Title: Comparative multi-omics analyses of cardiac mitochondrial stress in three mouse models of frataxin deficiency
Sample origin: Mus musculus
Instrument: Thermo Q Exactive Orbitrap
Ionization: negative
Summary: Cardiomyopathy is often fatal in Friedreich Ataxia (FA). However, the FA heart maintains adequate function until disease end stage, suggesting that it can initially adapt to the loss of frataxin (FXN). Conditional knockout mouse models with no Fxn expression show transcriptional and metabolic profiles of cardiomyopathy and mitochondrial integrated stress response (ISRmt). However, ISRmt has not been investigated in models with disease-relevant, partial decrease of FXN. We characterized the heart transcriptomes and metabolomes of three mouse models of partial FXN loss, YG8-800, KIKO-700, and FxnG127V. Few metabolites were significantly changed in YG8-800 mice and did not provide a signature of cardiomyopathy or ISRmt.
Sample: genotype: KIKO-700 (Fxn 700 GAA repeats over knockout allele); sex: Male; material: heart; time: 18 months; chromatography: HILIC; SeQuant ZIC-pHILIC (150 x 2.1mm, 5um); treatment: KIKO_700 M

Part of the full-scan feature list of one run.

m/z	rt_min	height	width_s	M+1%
118.041	13.19	2.9e4	288	-
168.066	13.19	2.3e4	290	-
327.114	13.19	2.0e4	53	-
140.072	13.19	1.9e4	154	-
181.050	13.19	1.7e4	6	-
470.908	13.21	3.9e4	13	-
352.926	13.21	2.3e4	12	-
436.840	13.21	1.7e4	21	-
215.005	13.21	1.4e4	12	-
350.950	13.23	8.7e4	13	-
289.018	13.23	7.7e4	10	-
372.932	13.23	5.3e4	13	-
215.017	13.23	3.7e4	12	-
266.967	13.23	3.2e4	20	-
133.226	13.23	2.6e4	9	-
236.999	13.23	2.2e4	16	-
201.136	13.23	2.1e4	20	-
119.038	13.23	2.0e4	161	-
188.056	13.23	1.8e4	269	-
181.947	13.23	1.6e4	16	-
174.019	13.23	1.5e4	7	-
268.938	13.23	1.4e4	9	-
386.969	13.25	4.6e4	12	-
290.981	13.25	3.9e4	10	-
154.025	13.25	3.4e4	10	-
122.033	13.25	3.3e4	289	-
303.012	13.25	2.2e4	16	-
154.993	13.25	2.1e4	95	-
267.036	13.25	1.9e4	10	-
144.045	13.25	1.9e4	275	-
132.642	13.25	1.7e4	8	-
115.007	13.25	1.7e4	18	-
131.054	13.25	1.7e4	284	-
180.041	13.25	1.6e4	277	-
124.999	13.27	4.1e4	294	-
677.963	13.27	3.6e4	10	-
232.939	13.27	3.3e4	21	-
558.004	13.27	2.9e4	16	-
236.988	13.27	2.3e4	25	-
256.236	13.27	1.9e4	111	-
153.067	13.27	1.9e4	273	-
128.072	13.27	1.8e4	51	-
162.056	13.27	1.8e4	272	-
216.088	13.27	1.8e4	277	-
492.890	13.27	1.5e4	9	-
133.055	13.29	8.5e4	14	-
579.986	13.29	5.4e4	13	-
615.085	13.29	4.4e4	18	-
384.032	13.29	4.1e4	13	-
175.025	13.29	3.2e4	22	-
535.037	13.29	2.5e4	14	-
139.023	13.29	2.0e4	84	-
699.944	13.29	1.6e4	9	-
197.057	13.29	1.5e4	17	-
797.919	13.29	1.3e4	9	-
132.974	13.32	1.2e5	16	-
133.000	13.32	3.0e4	10	-
194.997	13.32	2.5e4	22	-
180.066	13.32	1.9e4	285	-
129.970	13.32	1.5e4	45	-
134.943	13.32	1.4e4	14	-
268.916	13.34	2.1e4	25	-
117.015	13.34	1.8e4	81	-
200.961	13.34	1.5e4	10	-
151.026	13.34	1.5e4	34	-
482.009	13.36	4.7e4	18	-
96.972	13.36	2.1e4	20	-
574.935	13.36	1.7e4	11	-
138.039	13.36	1.6e4	34	-
181.091	13.36	1.6e4	38	-
601.968	13.36	1.4e4	7	-
536.068	13.38	4.1e4	13	-
685.006	13.38	3.8e4	14	-
622.080	13.38	1.8e4	8	-
169.025	13.38	1.7e4	13	-
782.982	13.38	1.7e4	8	-
429.050	13.38	1.4e4	15	-
168.041	13.38	1.3e4	25	-
587.029	13.40	3.0e4	14	-
195.041	13.40	1.5e4	34	-
121.041	13.42	2.4e4	285	-
212.980	13.42	2.3e4	13	-
554.822	13.42	1.5e4	20	-
196.025	13.42	1.2e4	17	-
253.093	13.42	1.2e4	13	-
182.997	13.45	5.3e4	14	-
357.070	13.45	3.9e4	18	-
181.947	13.45	2.3e4	65	-
233.030	13.45	2.0e4	289	-
188.035	13.45	1.7e4	35	-
358.948	13.45	1.7e4	8	-
161.010	13.45	1.6e4	26	-
163.018	13.45	1.4e4	12	-
158.126	13.45	1.3e4	24	-
296.008	13.47	5.3e4	33	-
150.001	13.47	3.1e4	7	-
341.025	13.47	2.8e4	15	-
454.976	13.47	1.6e4	12	-
519.052	13.47	1.5e4	8	-
498.940	13.47	1.4e4	9	-
